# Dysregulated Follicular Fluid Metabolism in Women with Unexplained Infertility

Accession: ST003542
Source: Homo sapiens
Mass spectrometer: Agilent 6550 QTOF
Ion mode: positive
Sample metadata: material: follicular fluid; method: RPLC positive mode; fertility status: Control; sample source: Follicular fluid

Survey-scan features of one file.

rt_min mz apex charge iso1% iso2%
10.21 363.1693 9.5e3 - - -
10.21 352.3544 9.2e3 - - -
10.21 225.1834 7.9e3 - - -
10.21 443.3856 7.6e3 - - -
10.21 458.4527 7.4e3 - - -
10.21 461.3572 6.6e3 - - -
10.21 607.4525 6.6e3 - - -
10.21 411.3707 6.5e3 - - -
10.21 251.0453 6.4e3 - - -
10.21 308.2926 5.9e3 - - -
10.21 349.3068 5.8e3 - - -
10.21 588.4401 4.8e3 - - -
10.21 235.2034 4.5e3 - - -
10.21 534.3696 4.4e3 - - -
10.21 253.2138 4.2e3 - - -
10.21 650.4911 4.2e3 - - -
10.21 632.4622 3.6e3 - - -
10.26 634.4945 1.3e4 - - -
10.26 417.3689 1.2e4 1 31 -
10.26 498.4439 1.2e4 - - -
10.26 569.4138 1.2e4 - - -
10.26 600.5137 1.0e4 - - -
10.26 461.3940 9.8e3 1 40 -
10.26 470.4484 8.6e3 - - -
10.26 368.2313 8.2e3 - - -
10.26 508.4339 7.8e3 - - -
10.26 456.4369 7.5e3 - - -
10.26 609.4730 7.2e3 - - -
10.26 631.4470 6.6e3 - - -
10.26 367.2243 5.2e3 - - -
10.26 444.3986 5.0e3 - - -
10.26 399.3526 3.1e3 - - -
10.31 571.4307 1.2e4 1 40 -
10.31 337.3085 1.1e4 - - -
10.31 613.4384 1.1e4 1 48 -
10.31 633.4585 1.1e4 - - -
10.31 295.2246 1.1e4 - - -
10.31 419.3841 1.0e4 1 31 -
10.31 441.2949 1.0e4 - - -
10.31 556.4876 9.1e3 - - -
10.31 484.4317 8.6e3 - - -
10.31 425.3674 7.9e3 - - -
10.31 127.1472 7.1e3 - - -
10.31 479.4007 6.6e3 - - -
10.31 510.4448 6.6e3 - - -
10.31 648.5230 6.4e3 - - -
10.31 275.1622 5.9e3 - - -
10.31 660.5690 5.2e3 - - -
10.31 466.4196 4.6e3 - - -
10.31 137.1316 4.6e3 - - -
10.31 443.3484 3.8e3 - - -
10.31 445.3996 3.8e3 - - -
10.36 652.5473 1.3e4 1 43 -
10.36 525.4489 1.2e4 - - -
10.36 654.5569 1.2e4 - - -
10.36 480.4345 1.0e4 - - -
10.36 123.1159 7.2e3 - - -
10.36 261.2187 6.9e3 - - -
10.36 121.1005 6.1e3 - - -
10.36 433.3282 6.0e3 - - -
10.36 639.4537 6.0e3 - - -
10.36 147.1159 5.6e3 - - -
10.36 433.3977 4.8e3 - - -
10.36 111.0798 4.0e3 - - -
10.36 108.0805 3.6e3 - - -
10.41 641.4688 8.2e3 - - -
10.41 650.5396 6.7e3 - - -
10.41 527.4036 6.5e3 - - -
10.41 499.4468 5.9e3 - - -
10.41 382.4008 5.8e3 - - -
10.41 556.4423 5.2e3 - - -
10.41 175.1468 5.1e3 - - -
10.41 233.1516 4.9e3 - - -
10.41 193.1575 4.6e3 - - -
10.41 519.4720 4.6e3 - - -
10.41 676.4533 4.0e3 - - -
10.41 165.1257 4.0e3 - - -
10.41 489.3911 3.9e3 - - -
10.41 645.4857 3.3e3 - - -
10.46 327.2505 1.2e4 - - -
10.46 482.4533 9.1e3 - - -
10.46 437.3946 8.7e3 - - -
10.46 489.4274 7.9e3 - - -
10.46 647.5083 7.5e3 - - -
10.46 149.1312 5.0e3 - - -
10.46 191.1781 4.9e3 - - -
10.46 111.1159 3.8e3 - - -
10.46 494.4490 3.2e3 - - -
10.46 272.2564 3.2e3 - - -
10.52 395.3650 1.0e4 - - -
10.52 504.4734 6.7e3 - - -
10.52 453.4011 6.3e3 - - -
10.52 527.4765 5.9e3 - - -
10.52 137.0953 4.6e3 - - -
10.52 458.4171 3.8e3 - - -
10.52 481.4671 3.3e3 - - -
10.56 427.3856 1.2e4 - - -
10.56 255.2302 1.0e4 - - -
10.56 670.4679 9.7e3 1 51 -
10.56 102.1269 9.6e3 - - -
10.56 884.6005 9.5e3 1 56 -
10.56 273.2412 8.5e3 - - -
10.56 237.2198 8.5e3 - - -
10.56 670.5878 8.5e3 1 45 -
10.56 596.3824 8.4e3 - - -
10.56 470.3807 7.9e3 - - -
10.56 512.4614 7.6e3 1 49 -
10.56 219.2093 6.8e3 - - -
10.56 668.5707 6.8e3 - - -
10.56 360.2887 5.5e3 - - -
10.56 484.4666 5.0e3 - - -
10.56 547.5012 4.8e3 - - -
10.56 684.5160 3.7e3 - - -
10.56 188.0693 3.6e3 - - -
10.56 351.2045 3.5e3 - - -
10.56 514.4754 3.2e3 - - -
10.61 700.5577 8.6e3 - - -
10.61 410.4323 8.1e3 - - -
10.61 686.5323 7.2e3 - - -
10.61 538.4784 6.9e3 - - -
10.61 489.4611 6.5e3 - - -
10.61 584.4197 6.4e3 - - -
10.61 411.4299 4.2e3 - - -
10.61 138.0540 4.2e3 - - -
10.61 556.5237 4.2e3 - - -
10.61 311.1830 3.7e3 - - -
10.61 385.0824 3.6e3 - - -
10.61 194.1165 3.2e3 - - -
10.61 356.2406 2.8e3 - - -
10.66 424.4479 1.3e4 - - -
10.66 564.4283 8.3e3 - - -
10.66 553.3878 7.6e3 - - -
10.66 688.5432 7.1e3 - - -
10.66 687.5398 6.1e3 - - -
10.66 644.5065 5.4e3 1 66 -
10.66 583.4115 4.6e3 - - -
10.66 630.4932 4.3e3 - - -
10.66 247.1060 4.1e3 - - -
10.66 661.5255 4.1e3 - - -
10.66 698.5857 3.7e3 - - -
10.66 664.5388 3.7e3 - - -
10.66 633.5029 3.6e3 - - -
10.66 366.3203 3.5e3 - - -
10.66 501.4640 3.4e3 - - -
10.66 240.2301 3.1e3 - - -
10.71 583.4649 1.1e4 - - -
10.71 438.4635 8.5e3 - - -
10.71 396.4170 8.1e3 - - -
10.71 682.5801 7.2e3 - - -
10.71 227.1994 6.1e3 - - -
10.71 567.4142 5.8e3 - - -
10.71 558.5021 5.4e3 - - -
10.71 525.3714 5.4e3 - - -
10.71 551.4208 5.2e3 - - -
10.71 781.4958 5.0e3 - - -
10.71 608.4619 4.7e3 - - -
10.71 547.3976 4.6e3 - - -
10.71 496.4666 4.0e3 - - -
10.71 646.5205 3.5e3 - - -
10.71 372.2418 3.5e3 - - -
10.71 498.3427 3.4e3 - - -
10.71 434.2712 2.9e3 - - -
10.76 719.5643 1.2e4 1 47 34
10.76 631.4920 9.6e3 1 51 -
10.76 512.4988 9.4e3 1 40 -
10.76 609.5542 8.7e3 - - -
10.76 540.4933 8.2e3 - - -
10.76 822.5580 7.8e3 1 55 -
10.76 672.5393 7.4e3 - - -
10.76 566.4085 6.3e3 - - -
10.76 711.5350 6.3e3 - - -
10.76 549.4060 6.0e3 - - -
10.76 658.5215 5.7e3 - - -
10.76 840.6352 5.4e3 - - -
10.76 814.5546 4.7e3 - - -
10.76 714.4968 4.3e3 - - -
10.76 382.4375 4.2e3 - - -
10.76 476.3628 4.2e3 - - -
10.76 678.5003 4.2e3 - - -
10.76 738.5017 4.1e3 - - -
10.76 496.5033 3.6e3 - - -
10.76 524.5340 3.5e3 - - -
10.81 540.5331 1.0e4 1 28 -
10.81 652.4442 9.4e3 1 64 -
10.81 802.5837 8.7e3 - - -
10.81 715.5679 8.7e3 - - -
10.81 596.6031 6.7e3 - - -
10.81 686.5562 6.5e3 - - -
10.81 824.5729 6.4e3 1 48 -
10.81 796.5413 6.4e3 1 49 -
10.81 785.5108 6.2e3 - - -
10.81 786.5050 5.6e3 - - -
10.81 685.5593 5.3e3 - - -
10.81 747.5725 5.2e3 - - -
10.81 824.6370 3.4e3 - - -
10.81 478.4946 3.0e3 - - -
10.81 563.5458 3.0e3 - - -
10.81 660.5323 2.9e3 - - -
10.86 753.5797 1.2e4 - - -
10.86 755.5983 1.1e4 - - -
